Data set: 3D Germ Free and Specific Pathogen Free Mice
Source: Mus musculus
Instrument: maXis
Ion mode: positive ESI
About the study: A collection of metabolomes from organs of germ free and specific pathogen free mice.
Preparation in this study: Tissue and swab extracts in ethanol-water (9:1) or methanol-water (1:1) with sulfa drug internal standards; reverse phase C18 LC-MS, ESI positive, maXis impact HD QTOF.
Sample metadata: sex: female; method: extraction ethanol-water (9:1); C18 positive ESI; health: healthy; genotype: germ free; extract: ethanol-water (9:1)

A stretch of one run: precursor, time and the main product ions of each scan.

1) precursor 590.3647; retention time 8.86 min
90.9822|15
137.1138|15
236.1749|18
249.1431|20
278.1350|15
281.1504|15
355.2357|17
416.2052|24
418.2164|32
435.8429|15
478.2353|22
502.3306|15
530.3438|47
590.3668|100

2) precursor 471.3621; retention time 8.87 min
91.0619|9
147.1190|12
148.1237|12
153.0949|12
180.8838|12
205.8185|10
281.1316|10
286.2406|9
307.1118|10
384.3541|13
387.2825|12
434.0934|10
469.3730|14
471.3611|100

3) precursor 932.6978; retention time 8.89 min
107.0875|8
210.1268|8
416.2759|10
417.2462|7
417.2940|13
418.2918|81
419.2919|48
420.2915|9
421.2287|8
505.3466|13
537.3899|100
538.3940|39
539.3947|16
587.4151|7

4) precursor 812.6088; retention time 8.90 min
86.1013|6
184.0755|100
207.9999|6
252.8892|7
280.1557|6
323.1847|7
329.1656|6
418.2926|16
504.3436|7
537.3911|21
628.5430|8
629.5566|9
691.4498|6
812.6132|8

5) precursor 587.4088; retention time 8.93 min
136.0915|17
185.1133|17
216.1408|18
217.1429|22
234.1546|28
262.1435|58
263.1550|17
336.2829|18
421.2529|35
422.2600|20
528.3220|19
530.3463|34
585.3818|26
587.4073|100

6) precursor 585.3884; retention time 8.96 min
173.1329|17
183.1228|16
246.1426|15
260.1263|23
281.1376|26
344.3355|16
413.2602|15
421.2530|100
421.2924|22
473.2708|15
522.3990|15
523.4121|15
585.3825|28
585.3902|39

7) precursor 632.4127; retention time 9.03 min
201.0893|12
262.1459|21
335.2198|13
367.2497|13
460.2661|16
461.2619|18
475.2938|14
520.2806|43
572.3793|13
573.3924|12
575.3541|13
629.4104|18
630.3925|18
632.4142|100

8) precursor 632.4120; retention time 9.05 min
143.0253|8
154.0409|9
251.0898|13
260.1704|10
328.8125|9
348.1382|11
460.2680|19
461.2690|9
506.3348|9
520.2832|10
572.3926|22
573.3892|13
630.4049|15
632.4124|100

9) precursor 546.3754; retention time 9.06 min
154.1050|16
179.0667|18
225.0969|14
247.2119|16
249.0319|14
258.1448|14
276.1576|17
309.1321|15
385.1692|15
432.2375|15
434.2538|23
463.1792|17
544.3547|27
546.3713|100

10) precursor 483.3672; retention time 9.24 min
107.0565|59
152.0831|55
171.1049|58
189.1156|80
189.1456|64
211.1189|62
227.1370|61
309.1776|97
330.1216|66
434.3371|55
467.9995|62
481.2377|91
481.4209|58
483.3663|100

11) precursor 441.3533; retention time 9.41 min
91.0655|16
107.0545|20
136.1286|16
167.0365|16
176.1219|15
187.0574|16
213.1049|16
262.8670|15
263.2313|20
341.3468|17
398.1184|15
432.1609|16
439.3540|17
441.3533|100

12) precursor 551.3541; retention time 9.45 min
167.0715|16
173.0912|12
185.0856|73
211.1031|12
216.1395|11
251.0917|15
285.0244|12
327.1348|15
378.7589|12
379.2058|12
439.2323|21
491.3293|29
549.3387|12
551.3513|100

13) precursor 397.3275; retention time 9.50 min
84.0499|9
93.0776|12
121.1105|11
123.1181|10
124.1303|10
135.1147|9
151.1116|12
159.0091|10
168.9967|11
175.0159|13
225.2189|10
296.2928|14
312.1523|10
397.3240|100

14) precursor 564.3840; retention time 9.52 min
107.0936|19
171.1170|17
207.1234|18
229.0895|22
258.1362|31
307.1782|21
370.2591|60
392.2404|41
393.2398|29
452.2674|17
482.3842|42
483.3795|19
504.3608|100
564.3846|97

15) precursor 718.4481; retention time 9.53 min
115.0824|22
175.1397|24
215.1497|22
233.1765|23
288.1629|23
306.1686|22
312.1628|17
331.2603|17
334.1627|37
389.2462|21
658.4251|28
659.4361|19
716.4393|25
718.4500|100

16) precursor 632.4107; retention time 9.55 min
87.0518|15
216.1369|14
251.0902|16
266.1415|13
293.1711|38
305.1815|10
308.1490|21
366.2097|10
516.3358|10
517.3171|12
520.2844|17
572.3864|37
630.3950|35
632.4075|100

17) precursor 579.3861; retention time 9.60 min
95.0943|16
170.0891|14
187.1011|16
205.0976|18
215.1441|14
229.0386|15
238.1156|14
284.0185|14
421.3656|17
465.2393|36
467.2564|21
505.3199|15
577.3731|69
579.3846|100

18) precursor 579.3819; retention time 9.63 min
82.9565|15
102.0813|20
109.1063|16
110.1136|14
126.1460|20
143.1083|14
232.9841|15
353.1166|25
355.1288|15
465.2450|14
466.2633|32
507.3323|16
577.3694|64
579.3846|100

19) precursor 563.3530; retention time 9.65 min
125.0785|27
163.1470|32
193.1202|41
193.1580|26
197.0806|38
282.2767|52
310.3140|34
353.3459|25
421.2265|28
445.3178|29
503.3365|27
561.3208|39
561.3726|30
563.3612|100

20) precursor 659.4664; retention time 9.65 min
136.1240|21
225.1026|23
238.0622|20
268.1432|24
285.0990|21
331.1881|23
360.1905|21
410.2672|21
418.2698|21
438.3026|21
533.3348|22
550.3250|20
657.4033|27
659.4642|100

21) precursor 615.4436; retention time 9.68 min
108.0936|14
117.1020|11
157.0876|12
166.0998|11
167.0978|11
224.1226|11
255.9838|11
269.2480|11
337.1054|16
396.2845|11
465.1961|11
513.4762|11
560.3782|11
615.4418|100

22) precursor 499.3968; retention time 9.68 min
132.9998|12
155.1505|11
167.1106|10
171.0808|9
252.8766|10
301.0567|10
346.7856|10
357.2917|9
367.0705|10
413.0422|9
450.9776|10
497.3263|10
497.3777|19
499.3967|100

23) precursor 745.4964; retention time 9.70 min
86.1068|21
119.0978|20
131.0379|25
184.0749|29
348.2564|25
491.3638|23
603.5351|31
605.5535|27
606.5465|21
663.4932|36
664.4891|40
685.4750|100
686.4832|24
745.4990|69

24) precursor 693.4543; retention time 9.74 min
125.1009|13
175.1343|11
189.1174|11
190.9296|12
263.0864|11
263.2282|14
401.1387|12
408.0719|13
437.2083|18
505.3486|45
505.4046|17
691.4444|26
691.4647|23
693.4496|100

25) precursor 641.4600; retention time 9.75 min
223.0963|27
232.1324|20
278.1397|72
280.1545|75
281.1459|30
298.1638|31
389.1985|23
477.3141|100
478.3199|33
532.2808|25
579.4046|21
584.3914|43
638.4423|30
639.4324|52

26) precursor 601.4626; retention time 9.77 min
179.0066|10
232.1324|9
279.1651|16
305.7100|9
307.2342|8
313.2802|10
321.2436|10
329.2008|9
371.2142|9
401.2303|9
418.2863|9
598.8936|11
599.4647|10
601.4647|100

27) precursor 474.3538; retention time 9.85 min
90.9840|4
97.1088|4
111.0919|4
127.0774|9
135.0500|5
153.0604|7
162.1096|5
250.1055|6
362.2300|33
363.2302|10
364.2390|4
417.2932|6
472.3378|6
474.3530|100

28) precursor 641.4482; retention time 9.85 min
278.1383|14
280.1537|17
293.1736|16
302.2047|12
317.1862|24
318.1878|22
335.1961|22
365.1911|12
381.2652|12
474.3506|22
477.3180|100
478.3180|53
479.3182|17
641.4442|100

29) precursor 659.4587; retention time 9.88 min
51.0599|13
223.1437|17
267.1621|13
269.1511|20
353.2087|28
381.2736|21
465.3329|33
547.3310|26
551.3428|12
577.4424|13
599.4352|42
600.4506|22
657.3653|12
659.4544|100

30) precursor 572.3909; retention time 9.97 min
202.1270|18
220.1378|15
221.1446|12
230.1190|11
245.1663|11
248.1271|26
266.1422|37
317.1733|11
460.2670|28
460.3193|15
462.2676|12
512.3674|26
569.4288|19
572.3896|100

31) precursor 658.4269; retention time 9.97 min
89.0717|9
173.1198|8
200.0390|9
269.1466|8
282.0985|15
292.1498|16
337.1947|8
347.2110|10
351.2228|9
413.2772|17
499.3493|13
617.2942|9
656.4670|23
658.4268|100

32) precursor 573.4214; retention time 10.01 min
177.0917|36
202.1200|18
247.1079|18
248.0878|16
248.1253|28
269.1696|14
331.2338|19
360.2161|18
400.2559|14
461.2965|20
462.2939|13
463.3039|14
571.4658|20
573.4201|100

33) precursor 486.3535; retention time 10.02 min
101.0757|17
209.9337|16
215.1265|14
224.0957|14
229.2370|15
261.0815|14
261.2581|20
299.1454|16
345.1770|16
374.2324|29
374.2631|18
443.3778|16
450.3996|16
486.3545|100

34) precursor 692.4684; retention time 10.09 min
125.1000|12
284.1437|10
284.1646|11
449.7883|12
499.3478|14
611.4674|12
613.4780|12
632.4528|35
633.4515|17
689.4413|12
689.5103|57
690.4662|15
690.5157|40
692.4662|100

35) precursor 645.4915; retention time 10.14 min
140.9078|16
184.9024|16
239.0887|19
253.1008|14
269.1336|14
272.1946|15
308.1057|14
322.1989|14
347.7892|14
499.4649|14
614.5367|14
642.4873|23
642.5377|14
645.4872|100

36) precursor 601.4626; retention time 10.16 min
133.0387|8
178.9985|10
239.0856|10
241.0938|8
272.1651|8
289.1635|8
301.1359|8
327.1920|8
465.3287|8
494.3250|8
559.5358|8
598.3146|8
599.4375|12
601.4634|100

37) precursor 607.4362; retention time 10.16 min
119.0891|13
217.1236|16
258.1530|18
275.0586|14
276.1573|39
280.1822|13
282.3129|14
304.1564|31
322.1648|100
323.1696|21
364.2430|13
434.2921|37
546.4056|16
607.4373|25

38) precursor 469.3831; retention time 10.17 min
113.0234|7
170.9481|5
177.1365|6
177.1682|5
183.1389|5
193.1249|5
221.1139|6
223.1089|5
238.7691|5
301.0497|4
304.3039|5
324.3290|5
432.9713|5
469.3843|100

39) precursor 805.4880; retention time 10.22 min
415.1740|100
416.1794|35
433.1848|12
471.2357|39
472.2378|32
527.2974|73
528.2994|29
563.2298|17
564.2371|12
619.2868|18
675.3505|12
676.3521|14
731.4005|11
733.4237|11

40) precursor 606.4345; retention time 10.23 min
192.0690|6
235.1332|6
276.1603|32
282.3123|5
304.1524|19
305.1541|7
322.1642|100
323.1676|23
324.1689|9
388.2808|11
434.2882|30
435.2929|8
546.4158|8
606.4335|14

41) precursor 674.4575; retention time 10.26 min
153.0580|16
239.0944|31
266.1437|19
294.1315|44
295.1334|18
335.2181|28
336.2254|21
391.2810|14
421.2579|20
444.2490|14
453.3407|14
478.3182|14
562.3141|13
674.4604|100

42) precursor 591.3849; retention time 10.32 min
177.0900|14
193.0506|14
193.1206|14
211.0638|43
213.0755|15
262.1136|20
310.3097|29
479.2652|32
480.2614|14
531.3656|24
533.4638|17
538.5904|16
589.4003|28
591.3862|100

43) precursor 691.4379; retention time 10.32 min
233.0772|13
251.0909|17
254.8688|10
269.1044|12
308.1432|15
308.1872|10
572.3885|11
576.3414|20
579.3109|10
687.4296|13
688.4709|100
689.4749|73
689.5775|11
691.4371|67

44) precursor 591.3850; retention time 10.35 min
121.0712|14
124.0994|12
194.1284|16
211.0609|36
309.2109|14
310.3080|35
327.3370|18
419.2403|16
474.2973|12
479.2614|14
531.3633|18
533.3798|14
589.4094|19
591.3854|100

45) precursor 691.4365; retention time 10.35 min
190.9040|11
251.0923|20
252.0952|12
269.1048|11
290.1450|12
334.1711|9
516.3254|30
610.4689|17
628.4542|23
631.4110|16
632.4441|10
688.4750|100
689.4766|56
691.4377|70

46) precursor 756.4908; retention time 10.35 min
87.0530|35
139.0758|21
171.1093|20
175.1343|26
184.0780|33
200.1248|51
203.1304|28
215.1399|20
229.1451|33
233.1784|26
237.8088|21
243.1569|20
417.2380|28
756.4915|100

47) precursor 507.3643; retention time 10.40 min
101.0998|14
109.1065|11
169.0486|12
172.0989|14
220.9971|13
254.2440|14
342.0600|13
393.2198|25
395.0628|12
395.2434|34
461.2174|12
465.3309|13
505.3423|17
507.3657|100

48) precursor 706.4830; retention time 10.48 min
137.9109|21
233.1741|22
244.1374|27
315.1095|22
346.8040|22
422.1615|28
551.3250|45
594.3572|28
607.3826|35
612.4740|21
646.4625|38
647.4625|21
704.4345|25
706.4832|100

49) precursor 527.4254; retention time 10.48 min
149.1292|14
164.9387|12
191.0313|12
220.9527|11
255.9933|11
301.1877|14
321.1260|12
357.1488|12
357.2052|12
367.1808|13
389.1975|12
507.3325|14
524.6182|13
527.4274|100

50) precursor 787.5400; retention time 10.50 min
117.0954|10
184.0779|60
185.0753|13
251.1691|10
305.1504|11
379.2383|12
402.1941|13
434.2915|11
707.5576|11
727.5107|23
728.5988|10
758.4404|14
785.5248|12
787.5390|100

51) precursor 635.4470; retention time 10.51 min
134.0264|11
140.9055|9
217.1254|9
217.1576|10
235.1007|11
236.7830|11
311.2225|11
471.4550|10
521.3057|17
523.3180|12
525.3207|14
609.2167|10
633.4305|67
635.4470|100

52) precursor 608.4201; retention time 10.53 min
157.0876|17
185.1674|17
222.0502|19
225.0818|31
226.2852|17
257.0659|26
282.3147|36
283.1447|18
480.3286|23
605.4022|70
605.4384|27
605.4798|17
606.4297|50
608.4172|100

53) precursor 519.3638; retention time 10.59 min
80.9576|13
96.0990|15
124.1040|13
133.1123|15
140.0787|14
145.0746|12
163.1111|12
235.1284|13
278.1435|14
349.2296|13
407.2384|61
517.3241|13
517.3775|16
519.3652|100

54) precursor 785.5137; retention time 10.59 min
87.0512|48
115.0862|46
117.1004|58
156.1028|30
200.1256|60
203.1236|32
229.1400|29
261.1663|32
287.1832|30
316.2057|31
331.2430|31
782.5645|44
783.5491|35
785.5090|100

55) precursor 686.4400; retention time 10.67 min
159.1445|33
173.1223|30
175.1355|31
233.1732|44
322.2131|35
331.2205|29
351.2154|30
355.1753|29
382.2165|45
408.9474|32
624.4854|44
626.3901|30
684.4377|39
686.4324|100

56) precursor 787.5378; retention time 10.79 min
63.9064|14
184.0794|16
203.1324|14
293.1015|14
373.1856|14
445.7546|17
522.2838|14
607.3883|14
627.4661|16
678.3769|13
785.5178|34
785.6984|18
786.0139|34
787.5461|100

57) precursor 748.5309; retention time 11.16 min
89.8595|12
184.8863|10
292.2240|10
386.1682|10
455.3619|10
508.1568|10
529.3625|10
576.3991|10
636.4147|20
666.5250|11
688.4982|19
689.5353|24
745.5772|14
748.5306|100

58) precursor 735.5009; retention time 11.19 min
108.1019|16
184.0790|30
193.0892|28
233.0815|15
239.0902|56
255.1546|16
257.1036|22
455.2010|17
623.3700|18
731.5275|16
732.6179|16
733.4884|38
733.9714|21
735.5019|100

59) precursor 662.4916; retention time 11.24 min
128.0854|11
175.1104|12
249.2008|12
331.8502|12
375.2268|11
404.3695|12
426.4439|11
438.2773|11
471.1610|13
489.8137|15
550.3675|17
613.5117|11
627.4850|12
662.4934|100

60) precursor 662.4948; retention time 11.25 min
107.9708|9
165.1047|8
215.1295|9
222.0295|8
229.1438|10
273.2222|8
336.1664|8
359.1443|9
438.2431|9
448.2886|16
525.3317|8
550.3605|12
550.4160|9
662.4948|100

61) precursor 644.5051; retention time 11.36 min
151.0506|35
167.0706|50
195.0714|29
212.0993|28
213.0794|100
213.1225|27
213.8805|29
233.0904|37
276.8881|29
322.8274|26
333.2824|26
353.1032|32
423.1941|49
535.3179|61

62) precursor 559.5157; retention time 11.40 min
80.9575|23
104.8817|26
158.9792|26
191.0395|26
226.9555|42
267.0573|23
350.9848|23
356.2065|23
395.2009|23
418.2578|25
509.9283|26
556.4589|26
557.4565|30
559.5109|100

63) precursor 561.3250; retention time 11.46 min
107.9759|14
289.1029|14
299.1422|13
317.1773|14
337.1769|15
351.1265|13
373.2278|13
377.3868|14
413.1757|18
453.2351|16
516.4550|13
559.3805|39
559.5156|100
561.3260|44

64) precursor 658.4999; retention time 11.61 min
207.0648|12
225.0774|12
320.1126|4
331.1989|5
432.2413|6
490.3141|5
544.3599|12
545.3630|4
546.3744|15
547.3807|7
549.3431|4
601.4358|6
656.4824|43
658.4982|100

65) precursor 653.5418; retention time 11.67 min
190.1217|26
192.1421|13
225.0783|13
226.0789|15
226.9554|16
227.2040|12
233.0266|13
236.1288|18
239.1840|14
264.1233|100
265.1354|21
345.1991|13
576.2620|13
651.3859|22

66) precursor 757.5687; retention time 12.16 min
87.0519|11
111.1276|11
159.1497|11
175.0397|11
200.1292|13
221.1005|11
223.0689|12
226.9495|16
229.1409|16
338.1046|11
373.1049|11
645.4456|11
646.4265|11
757.5702|100

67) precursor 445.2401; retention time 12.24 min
140.9903|13
158.9640|13
170.9766|14
176.0693|13
184.9807|15
187.0411|14
210.8880|17
327.2171|13
341.1805|13
379.0177|14
379.1028|18
399.2413|28
443.3383|19
445.2377|100

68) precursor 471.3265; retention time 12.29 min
80.9592|14
135.0049|18
177.0968|23
184.9904|14
211.0987|15
248.9844|13
275.7347|14
288.1748|16
318.9909|13
402.2140|13
413.2478|13
427.2721|18
469.3803|40
471.3304|100

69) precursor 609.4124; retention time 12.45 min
189.0172|14
216.9251|20
226.9524|14
271.9913|19
282.3133|35
283.2617|19
283.3232|24
310.3288|15
339.3885|15
382.8743|15
419.0223|15
483.1542|14
607.5250|14
609.4119|100

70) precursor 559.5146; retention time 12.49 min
134.0425|27
161.0182|29
163.0011|26
183.0637|28
196.0669|27
205.0435|25
255.0527|28
278.9957|29
317.2125|35
419.2502|27
515.3162|27
523.5380|25
557.4767|51
559.5208|100

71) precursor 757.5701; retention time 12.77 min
122.9442|19
175.1399|16
199.1353|15
226.9524|26
228.9427|20
229.1425|18
256.8309|17
271.1108|17
515.3886|17
516.3232|17
546.3604|16
645.4622|23
712.3982|18
757.5690|100

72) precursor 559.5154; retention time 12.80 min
157.1300|15
175.9771|16
216.9232|15
226.9486|16
279.0224|16
289.0657|17
311.1384|15
349.1624|17
357.9270|16
371.2488|16
432.3761|16
556.4862|16
557.4427|22
559.5150|100

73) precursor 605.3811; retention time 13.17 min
162.9942|8
184.8944|8
244.0940|7
274.1134|7
295.1878|7
332.8762|8
445.8552|7
535.2604|9
537.3925|100
538.3986|34
539.3995|11
540.4082|7
541.6258|10
603.4156|15

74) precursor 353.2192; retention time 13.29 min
75.0275|11
83.0712|10
92.9108|10
147.8285|11
148.0917|100
149.0946|16
172.0920|16
173.1329|10
177.0942|13
230.1015|12
230.1414|68
231.1433|18
254.1406|11
341.8354|10

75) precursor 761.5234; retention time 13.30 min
111.0877|8
124.0424|12
158.9666|8
184.0754|62
185.1079|7
242.2781|9
247.1164|100
335.1647|7
366.8608|8
387.8182|8
537.3909|21
538.3938|20
539.3702|8
579.3296|7
